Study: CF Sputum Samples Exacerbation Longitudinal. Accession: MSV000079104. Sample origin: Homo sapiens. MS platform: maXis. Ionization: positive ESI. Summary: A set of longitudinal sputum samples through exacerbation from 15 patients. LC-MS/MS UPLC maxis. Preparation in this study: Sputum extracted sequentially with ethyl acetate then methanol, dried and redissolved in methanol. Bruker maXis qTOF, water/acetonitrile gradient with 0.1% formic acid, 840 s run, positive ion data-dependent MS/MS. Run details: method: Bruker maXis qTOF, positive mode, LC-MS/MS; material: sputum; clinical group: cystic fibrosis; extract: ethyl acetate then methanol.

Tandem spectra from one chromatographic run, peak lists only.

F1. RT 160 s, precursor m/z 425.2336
115.0845 = 43, 129.1019 = 54, 136.0753 = 46, 167.1195 = 47, 182.0832 = 43, 226.1192 = 100, 244.1336 = 77, 341.1825 = 86, 388.1538 = 53, 393.2159 = 53

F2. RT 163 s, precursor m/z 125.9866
98.0006 = 13, 104.9483 = 45, 110.9777 = 51, 116.9323 = 100, 120.9418 = 63

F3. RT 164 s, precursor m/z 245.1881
93.0582 = 34, 112.0757 = 29, 120.0798 = 32, 128.1043 = 30, 129.1035 = 100, 129.1337 = 29, 130.1083 = 35, 132.1033 = 48, 159.0310 = 66, 177.0455 = 59

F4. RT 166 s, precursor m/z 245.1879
109.9904 = 27, 121.9929 = 29, 129.1039 = 100, 130.0886 = 41, 136.0103 = 30, 158.0868 = 57, 172.0760 = 28, 193.0639 = 30, 195.9422 = 28, 210.0325 = 28

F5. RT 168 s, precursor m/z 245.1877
116.9947 = 55, 120.0790 = 100, 129.1069 = 60, 133.9754 = 85, 138.1002 = 59, 147.0703 = 51, 169.0506 = 51, 189.0860 = 58, 212.9215 = 55, 231.9882 = 53

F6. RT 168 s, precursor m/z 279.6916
113.0748 = 47, 120.0790 = 100, 136.0717 = 46, 141.0638 = 42, 157.1069 = 80, 175.1194 = 86, 183.1481 = 53, 211.1444 = 46, 252.1564 = 45, 279.6888 = 41

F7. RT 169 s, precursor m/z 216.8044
98.0624 = 25, 112.0911 = 37, 115.0854 = 60, 120.0816 = 52, 138.1283 = 28, 152.0867 = 26, 157.1115 = 59, 158.9771 = 23, 174.1357 = 100, 176.9370 = 34

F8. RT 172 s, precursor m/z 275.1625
120.0811 = 76, 129.1006 = 26, 138.0664 = 16, 140.0827 = 23, 155.0843 = 18, 172.1083 = 17, 197.1045 = 100, 214.1308 = 33, 223.1083 = 19, 259.1577 = 21

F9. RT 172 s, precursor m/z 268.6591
113.0712 = 30, 120.0812 = 100, 121.0839 = 30, 129.1011 = 33, 157.1113 = 28, 170.1294 = 17, 213.1620 = 20, 227.1065 = 15, 228.1604 = 15, 251.1645 = 19

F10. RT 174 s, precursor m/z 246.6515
112.0878 = 23, 115.0880 = 20, 120.0813 = 41, 140.0841 = 25, 158.0936 = 14, 166.0871 = 14, 173.0946 = 15, 197.1053 = 24, 232.1418 = 100, 233.1462 = 15

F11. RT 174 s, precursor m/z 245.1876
112.0876 = 61, 120.0813 = 100, 129.0997 = 24, 140.0844 = 41, 152.0812 = 43, 175.1239 = 31, 176.1279 = 24, 197.1053 = 41, 199.1254 = 25, 232.1420 = 24

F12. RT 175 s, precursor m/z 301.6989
110.0706 = 43, 115.0858 = 36, 120.0784 = 39, 129.1022 = 47, 130.0894 = 74, 132.1046 = 34, 147.1122 = 49, 173.1306 = 100, 185.1292 = 36, 287.1393 = 34

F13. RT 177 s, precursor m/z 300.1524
119.0497 = 34, 120.0813 = 91, 123.0452 = 27, 129.1034 = 29, 136.0767 = 100, 165.0538 = 17, 182.0782 = 25, 197.1040 = 77, 214.1311 = 31, 226.1304 = 15

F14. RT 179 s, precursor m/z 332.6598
110.0711 = 97, 120.0808 = 64, 129.1010 = 100, 130.0844 = 61, 136.0760 = 68, 156.0790 = 68, 225.1212 = 50, 235.1230 = 58, 237.1247 = 43, 253.1324 = 66

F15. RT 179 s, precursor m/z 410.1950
102.0575 = 47, 120.0794 = 76, 127.0494 = 44, 129.1048 = 69, 132.1000 = 58, 136.0767 = 100, 197.1279 = 53, 202.1275 = 46, 215.1410 = 47, 315.1642 = 47

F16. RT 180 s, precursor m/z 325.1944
103.0533 = 15, 112.0884 = 14, 113.0711 = 25, 114.0599 = 21, 120.0811 = 100, 156.0806 = 15, 166.0876 = 23, 197.1048 = 25, 214.1303 = 22, 232.1434 = 28

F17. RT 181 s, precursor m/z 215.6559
129.1028 = 100, 130.0970 = 19, 131.0909 = 22, 134.9447 = 21, 142.9816 = 25, 147.1089 = 20, 152.1431 = 40, 166.9328 = 19, 171.0073 = 19, 200.9466 = 19

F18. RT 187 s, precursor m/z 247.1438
103.0534 = 18, 113.0716 = 36, 116.0881 = 12, 120.0816 = 100, 121.0866 = 16, 143.1182 = 11, 146.1172 = 14, 149.0564 = 12, 166.0873 = 21, 171.1112 = 17

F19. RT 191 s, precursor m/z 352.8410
110.0714 = 78, 120.0806 = 100, 121.0877 = 18, 129.1024 = 17, 136.0757 = 20, 165.0558 = 20, 225.1054 = 19, 310.1579 = 27, 324.1561 = 24, 347.1586 = 20

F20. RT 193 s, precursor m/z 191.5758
106.0653 = 39, 114.0379 = 70, 117.0552 = 30, 118.0653 = 49, 121.0117 = 100, 132.0458 = 25, 145.0755 = 51, 160.0426 = 32, 173.0722 = 43, 174.0791 = 24

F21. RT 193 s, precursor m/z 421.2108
110.0718 = 48, 120.0818 = 61, 129.1029 = 84, 132.1005 = 47, 171.0781 = 40, 173.1292 = 100, 186.1255 = 37, 219.1350 = 54, 295.1131 = 35, 395.6592 = 37

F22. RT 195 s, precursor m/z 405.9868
120.0813 = 100, 129.1015 = 23, 136.0761 = 22, 166.0873 = 32, 171.1138 = 53, 173.1311 = 40, 182.0798 = 28, 199.1831 = 29, 242.1526 = 22, 295.1625 = 31

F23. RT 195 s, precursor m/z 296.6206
110.0717 = 58, 120.0795 = 100, 136.0765 = 59, 158.1143 = 62, 178.0586 = 61, 216.0845 = 48, 221.1535 = 53, 235.1667 = 65, 258.9209 = 49, 291.7090 = 58

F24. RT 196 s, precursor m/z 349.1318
110.0712 = 52, 120.0812 = 81, 129.1035 = 58, 130.0675 = 46, 136.0741 = 100, 222.0868 = 42, 250.0884 = 40, 251.9709 = 39, 269.1035 = 51, 311.1690 = 50

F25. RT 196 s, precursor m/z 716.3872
129.0994 = 100, 221.0989 = 68, 279.1363 = 77, 296.1275 = 63, 336.1585 = 87, 497.2402 = 72, 500.3076 = 63, 609.3235 = 62, 627.3350 = 64, 670.2691 = 57

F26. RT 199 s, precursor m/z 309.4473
107.0512 = 35, 120.0797 = 100, 136.0739 = 54, 230.0726 = 64, 246.8822 = 30, 263.1463 = 31, 268.0794 = 45, 274.0780 = 43, 294.9208 = 34, 303.0898 = 38

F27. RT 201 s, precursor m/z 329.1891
120.0828 = 100, 129.1033 = 50, 192.0780 = 32, 214.0550 = 60, 223.1537 = 50, 253.0940 = 46, 262.9007 = 32, 263.0803 = 42, 300.1465 = 36, 308.0999 = 72

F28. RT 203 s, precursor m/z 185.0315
106.9661 = 29, 107.0602 = 26, 108.0441 = 52, 121.9922 = 26, 133.9804 = 25, 137.0040 = 65, 140.0029 = 26, 155.0124 = 100, 156.0133 = 63, 173.0257 = 54

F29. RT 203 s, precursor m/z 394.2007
110.0705 = 44, 120.0826 = 100, 136.0755 = 58, 140.0166 = 47, 141.1018 = 36, 156.1012 = 31, 166.0861 = 34, 201.1223 = 96, 328.0272 = 41, 359.1713 = 26

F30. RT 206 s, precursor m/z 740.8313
290.1651 = 72, 313.1064 = 72, 441.8955 = 71, 559.0894 = 69, 576.2505 = 72, 615.8139 = 76, 644.2764 = 70, 646.7946 = 84, 654.3429 = 69, 737.4115 = 100
